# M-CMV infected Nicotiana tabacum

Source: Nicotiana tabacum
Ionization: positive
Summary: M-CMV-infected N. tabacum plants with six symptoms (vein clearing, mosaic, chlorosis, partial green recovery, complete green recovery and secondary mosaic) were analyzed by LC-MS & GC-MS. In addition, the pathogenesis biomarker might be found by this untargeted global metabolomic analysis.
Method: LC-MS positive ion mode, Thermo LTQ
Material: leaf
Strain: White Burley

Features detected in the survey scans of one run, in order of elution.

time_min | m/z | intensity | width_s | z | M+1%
5.23 | 727.3 | 7.6e4 | 2 | 1 | 41
5.24 | 324.4 | 7.1e6 | 2 | 1 | 22
5.24 | 323.5 | 1.2e6 | 2 | - | -
5.24 | 346.4 | 1.0e6 | 2 | 1 | 21
5.24 | 647.4 | 4.0e5 | 2 | 1 | 49
5.24 | 669.5 | 2.6e5 | 2 | 1 | 43
5.24 | 345.5 | 1.9e5 | 3 | - | -
5.24 | 322.4 | 1.3e5 | 2 | - | -
5.24 | 377.3 | 1.1e5 | 2 | - | -
5.24 | 378.0 | 7.8e4 | 1 | - | -
5.24 | 668.5 | 7.0e4 | 3 | - | -
5.26 | 296.3 | 1.1e5 | 2 | 1 | 28
5.26 | 235.2 | 1.0e5 | 2 | 1 | 24
5.26 | 856.7 | 8.4e4 | 3 | 1 | 56
5.27 | 340.2 | 3.1e5 | 1 | 1 | 28
5.27 | 701.6 | 3.0e5 | 2 | 1 | 34
5.27 | 671.6 | 1.5e5 | 2 | 1 | 34
5.27 | 384.2 | 1.2e5 | 3 | 1 | 34
5.27 | 696.4 | 1.2e5 | 2 | 1 | 33
5.27 | 666.3 | 1.1e5 | 2 | - | -
5.27 | 339.7 | 7.3e4 | 2 | - | -
5.28 | 249.3 | 1.0e5 | 2 | 1 | 17
5.29 | 681.7 | 1.5e5 | 2 | 1 | 43
5.30 | 360.1 | 3.1e5 | 2 | 1 | 23
5.30 | 365.3 | 1.6e5 | 2 | 1 | 25
5.31 | 86.8 | 1.9e5 | 49 | - | -
5.31 | 255.4 | 1.1e6 | 2 | 1 | 19
5.31 | 277.3 | 1.3e5 | 2 | - | -
5.31 | 743.5 | 6.6e4 | 2 | 1 | 41
5.32 | 555.3 | 1.2e5 | 2 | - | -
5.32 | 220.2 | 1.1e5 | 2 | 1 | 18
5.32 | 601.5 | 6.5e4 | 2 | - | -
5.33 | 279.1 | 3.6e6 | 3 | 1 | 19
5.33 | 301.3 | 7.2e5 | 3 | 1 | 19
5.33 | 579.1 | 6.7e5 | 3 | 1 | 29
5.33 | 509.5 | 3.0e5 | 2 | 1 | 35
5.33 | 504.2 | 1.9e5 | 2 | 1 | 35
5.33 | 573.7 | 1.5e5 | 2 | 1 | 24
5.33 | 293.3 | 1.4e5 | 1 | - | -
5.33 | 572.7 | 7.4e4 | 3 | - | -
5.34 | 271.3 | 1.1e5 | 2 | - | -
5.34 | 329.4 | 6.7e4 | 2 | - | -
5.35 | 554.8 | 1.2e5 | 2 | - | -
5.35 | 289.3 | 1.1e5 | 2 | - | -
5.35 | 288.3 | 7.2e4 | 4 | - | -
5.36 | 399.4 | 1.3e5 | 1 | 1 | 21
5.39 | 699.7 | 1.4e6 | 2 | 1 | 39
5.39 | 694.3 | 7.8e5 | 1 | 1 | 33
5.39 | 719.6 | 7.9e4 | 2 | 1 | 41
5.39 | 310.3 | 7.0e4 | 2 | - | -
5.40 | 295.3 | 1.2e5 | 2 | - | -
5.40 | 767.3 | 9.4e4 | 2 | 1 | 46
5.40 | 693.7 | 8.4e4 | 3 | - | -
5.41 | 290.3 | 8.7e5 | 2 | 1 | 17
5.41 | 511.5 | 6.7e4 | 1 | - | -
5.41 | 289.3 | 2.2e6 | 2 | - | -
5.41 | 329.4 | 1.1e6 | 2 | 1 | 22
5.41 | 635.2 | 8.1e5 | 2 | 1 | 33
5.41 | 271.3 | 7.6e5 | 2 | 1 | 23
5.41 | 559.5 | 2.3e5 | 2 | 1 | 44
5.41 | 577.5 | 7.8e4 | 2 | - | -
5.42 | 324.1 | 1.0e6 | 2 | 1 | 23
5.42 | 306.2 | 2.7e5 | 2 | 1 | 26
5.42 | 323.4 | 1.4e5 | 2 | - | -
5.42 | 303.5 | 1.1e5 | 5 | - | -
5.43 | 304.1 | 7.3e5 | 1 | - | -
5.43 | 96.1 | 1.7e5 | 6 | - | -
5.43 | 309.3 | 9.9e4 | 2 | - | -
5.43 | 287.2 | 7.5e4 | 2 | - | -
5.45 | 537.5 | 4.9e5 | 2 | 1 | 36
5.45 | 532.3 | 3.8e5 | 2 | 1 | 27
5.45 | 907.8 | 7.0e4 | 3 | 1 | 54
5.46 | 937.8 | 1.6e6 | 4 | 1 | 48
5.46 | 931.8 | 1.7e5 | 2 | - | -
5.46 | 297.3 | 8.1e4 | 3 | 1 | 33
5.46 | 932.5 | 5.0e5 | 5 | 1 | 60
5.46 | 765.7 | 1.0e5 | 3 | 1 | 61
5.47 | 701.7 | 1.9e5 | 2 | 1 | 39
5.47 | 696.4 | 1.3e5 | 2 | 1 | 36
5.48 | 299.3 | 6.7e4 | 2 | - | -
5.48 | 316.1 | 8.6e4 | 2 | - | -
5.49 | 289.3 | 2.7e6 | 2 | 1 | 21
5.49 | 329.4 | 1.0e6 | 2 | 1 | 24
5.49 | 271.4 | 8.5e5 | 2 | 1 | 22
5.49 | 306.1 | 7.8e5 | 2 | 1 | 21
5.49 | 636.3 | 3.8e5 | 2 | 1 | 22
5.49 | 559.6 | 1.9e5 | 2 | 1 | 43
5.49 | 634.5 | 1.4e5 | 2 | - | -
5.49 | 303.3 | 1.0e5 | 2 | - | -
5.49 | 577.6 | 7.9e4 | 1 | - | -
5.50 | 793.8 | 7.3e4 | 4 | - | -
5.50 | 794.5 | 2.9e5 | 4 | 1 | 58
5.50 | 747.7 | 1.1e5 | 2 | 1 | 45
5.50 | 779.8 | 9.2e4 | 3 | - | -
5.51 | 799.8 | 5.7e5 | 3 | 1 | 49
5.51 | 745.7 | 1.5e5 | 2 | 1 | 46
5.51 | 520.5 | 1.3e5 | 2 | 1 | 27
5.51 | 542.5 | 7.4e4 | 2 | 1 | 35
5.52 | 637.5 | 1.1e5 | 2 | 1 | 31
5.52 | 379.3 | 2.4e5 | 2 | 1 | 30
5.52 | 583.5 | 1.0e5 | 3 | 1 | 42
5.52 | 602.5 | 6.7e4 | 3 | 1 | 31
5.52 | 600.5 | 6.7e4 | 3 | - | -
5.53 | 760.8 | 1.6e5 | 6 | - | -
5.53 | 289.3 | 1.4e5 | 2 | 1 | 29
5.53 | 677.7 | 1.4e5 | 2 | 1 | 39
5.53 | 723.8 | 1.1e5 | 2 | 1 | 36
5.53 | 329.4 | 9.6e4 | 2 | - | -
5.53 | 539.6 | 8.1e4 | 2 | - | -
5.55 | 780.7 | 1.2e5 | 5 | 1 | 67
5.55 | 758.8 | 3.1e5 | 4 | 1 | 42
5.55 | 601.5 | 1.3e5 | 3 | - | -
5.55 | 761.8 | 6.7e4 | 6 | - | -
5.56 | 703.7 | 9.7e4 | 2 | 1 | 41
5.57 | 963.8 | 1.2e5 | 4 | 1 | 67
5.57 | 95.9 | 6.5e4 | 2 | - | -
5.58 | 325.5 | 1.9e5 | 2 | 1 | 25
5.58 | 320.3 | 1.6e5 | 2 | - | -
5.59 | 687.8 | 9.6e4 | 15 | 1 | 55
5.60 | 843.8 | 7.0e4 | 2 | 1 | 52
5.60 | 758.3 | 6.7e4 | 4 | - | -
5.61 | 332.2 | 1.4e5 | 2 | 1 | 17
5.61 | 717.7 | 1.0e5 | 2 | 1 | 34
5.62 | 865.6 | 1.0e5 | 3 | 1 | 59
5.63 | 496.5 | 1.5e5 | 2 | 1 | 30
5.63 | 721.8 | 8.1e4 | 14 | - | -
5.63 | 518.5 | 7.7e4 | 1 | 1 | 30
5.63 | 372.3 | 1.8e5 | 2 | 1 | 25
5.63 | 377.4 | 1.2e5 | 2 | 1 | 29
5.63 | 369.5 | 9.0e4 | 22 | - | -
5.66 | 444.3 | 1.9e5 | 2 | 1 | 32
5.66 | 743.7 | 9.1e4 | 2 | 1 | 56
5.66 | 914.6 | 6.8e4 | 5 | - | -
5.67 | 888.7 | 8.7e4 | 7 | - | -
5.68 | 536.2 | 1.9e5 | 2 | 1 | 43
5.68 | 271.3 | 9.9e4 | 5 | - | -
5.69 | 699.7 | 1.4e5 | 17 | - | -
5.69 | 412.3 | 1.0e5 | 1 | 1 | 39
5.71 | 785.8 | 1.1e5 | 3 | 1 | 49
5.72 | 601.6 | 2.5e5 | 2 | 1 | 40
5.72 | 887.8 | 8.6e4 | 13 | - | -
5.72 | 829.8 | 3.1e5 | 3 | 1 | 44
5.73 | 256.3 | 2.9e5 | 2 | 1 | 17
5.73 | 306.2 | 2.1e5 | 2 | 1 | 22
5.73 | 96.1 | 1.5e5 | 9 | - | -
5.73 | 289.3 | 1.5e5 | 2 | 1 | 20
5.73 | 278.6 | 9.2e4 | 2 | - | -
5.73 | 311.4 | 6.7e4 | 2 | 1 | 28
5.74 | 888.5 | 1.3e5 | 12 | 1 | 76
5.74 | 827.8 | 6.9e4 | 3 | 1 | 55
5.74 | 686.3 | 6.4e4 | 5 | - | -
5.75 | 975.8 | 8.7e4 | 2 | 1 | 53
5.76 | 282.4 | 1.6e5 | 2 | 1 | 21
5.76 | 630.5 | 2.1e5 | 3 | 1 | 58
5.76 | 706.0 | 8.2e4 | 10 | 1 | 45
5.77 | 348.2 | 3.7e6 | 2 | 1 | 22
5.77 | 353.4 | 3.0e6 | 2 | 1 | 19
5.77 | 683.0 | 2.5e6 | 3 | 1 | 32
5.77 | 331.3 | 4.7e5 | 2 | 1 | 20
5.77 | 682.1 | 4.0e5 | 3 | - | -
5.77 | 635.7 | 1.8e5 | 2 | 1 | 41
5.77 | 421.2 | 1.1e5 | 2 | 1 | 15
5.77 | 313.4 | 8.0e4 | 2 | - | -
5.77 | 680.9 | 6.6e4 | 2 | - | -
5.78 | 681.7 | 2.3e5 | 3 | - | -
5.79 | 601.5 | 2.3e5 | 2 | 1 | 41
5.79 | 600.8 | 9.8e4 | 2 | - | -
5.79 | 783.7 | 7.0e4 | 2 | - | -
5.80 | 777.8 | 7.3e4 | 5 | - | -
5.82 | 609.6 | 1.1e5 | 2 | 1 | 41
5.84 | 779.9 | 1.6e5 | 5 | 1 | 49
5.85 | 756.7 | 1.1e5 | 4 | 1 | 50
5.86 | 782.8 | 1.2e5 | 3 | 1 | 48
5.86 | 914.4 | 9.2e4 | 10 | - | -
5.86 | 228.2 | 7.2e4 | 2 | 1 | 20
5.87 | 813.8 | 5.6e5 | 2 | 1 | 47
5.87 | 808.0 | 7.5e4 | 3 | - | -
5.88 | 775.8 | 1.5e5 | 4 | 1 | 49
5.91 | 786.8 | 1.1e5 | 5 | 1 | 51
5.93 | 551.5 | 3.9e5 | 2 | 1 | 41
5.93 | 599.5 | 2.0e5 | 2 | 1 | 48
5.93 | 568.6 | 1.4e5 | 2 | 1 | 57
5.93 | 653.6 | 6.6e4 | 3 | 1 | 40
5.94 | 811.8 | 3.0e5 | 3 | 1 | 47
5.97 | 663.6 | 3.4e5 | 3 | 1 | 46
5.97 | 700.6 | 2.3e5 | 28 | 1 | 51
5.97 | 680.3 | 1.8e5 | 3 | 1 | 44
5.97 | 808.9 | 1.3e5 | 2 | 1 | 42
5.97 | 806.0 | 1.1e5 | 4 | 1 | 70
5.97 | 381.5 | 7.5e4 | 2 | 1 | 26
5.97 | 808.0 | 6.8e4 | 2 | - | -
5.97 | 685.7 | 6.5e4 | 5 | 1 | 59
5.97 | 284.5 | 2.4e5 | 2 | 1 | 21
5.99 | 939.8 | 8.7e5 | 3 | 1 | 51
6.00 | 391.2 | 7.9e5 | 2 | 1 | 22
6.00 | 413.4 | 2.2e5 | 2 | 1 | 26
6.00 | 934.4 | 2.1e5 | 3 | 1 | 46
6.02 | 770.4 | 3.4e5 | 3 | 1 | 42
6.02 | 388.1 | 1.0e5 | 3 | 1 | 18
6.03 | 375.6 | 3.8e5 | 4 | - | -
